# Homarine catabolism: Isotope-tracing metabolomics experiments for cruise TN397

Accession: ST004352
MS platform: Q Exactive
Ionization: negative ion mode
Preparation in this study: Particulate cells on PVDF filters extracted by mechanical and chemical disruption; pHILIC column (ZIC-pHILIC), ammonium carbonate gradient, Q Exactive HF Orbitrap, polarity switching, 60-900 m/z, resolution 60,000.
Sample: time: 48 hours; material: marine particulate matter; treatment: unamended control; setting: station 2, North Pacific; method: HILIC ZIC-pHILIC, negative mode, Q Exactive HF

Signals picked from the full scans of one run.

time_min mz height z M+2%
0.11 145.051 1.6e6 - -
0.11 136.939 1.4e6 - -
0.11 120.056 1.0e6 - -
0.11 131.035 1.0e6 - -
0.11 130.040 8.1e5 - -
0.11 118.040 7.9e5 - -
0.11 133.051 7.0e5 - -
0.11 121.051 7.0e5 - -
0.11 157.051 5.8e5 - -
0.13 85.999 3.9e6 - -
0.13 194.927 3.1e6 - -
0.15 96.959 7.4e7 1 5
0.15 118.941 3.9e6 - -
0.15 216.909 1.2e6 - -
0.16 61.987 2.3e7 - -
0.16 100.985 7.3e5 - -
0.18 158.934 8.3e5 - -
0.19 61.017 7.7e5 - -
0.26 107.043 7.9e5 - -
0.30 61.001 6.6e5 - -
0.48 80.964 9.8e5 - -
0.54 61.017 7.0e5 - -
0.77 82.040 1.4e6 - -
0.92 132.056 1.1e6 - -
0.92 61.017 6.6e5 - -
1.08 106.040 1.7e7 1 1
1.08 107.035 2.7e6 1 -
1.08 65.013 1.4e6 - -
1.08 132.056 1.4e6 - -
1.17 61.987 4.2e6 - -
1.19 80.964 8.9e5 - -
1.20 82.040 1.4e6 - -
1.33 247.171 1.3e6 1 -
1.33 273.186 6.5e5 1 -
1.33 227.202 6.1e5 1 11
1.33 293.176 6.0e5 - -
1.34 225.186 6.1e5 1 -
1.37 199.170 1.0e6 1 -
1.42 223.020 1.6e6 1 -
1.42 80.964 9.1e5 - -
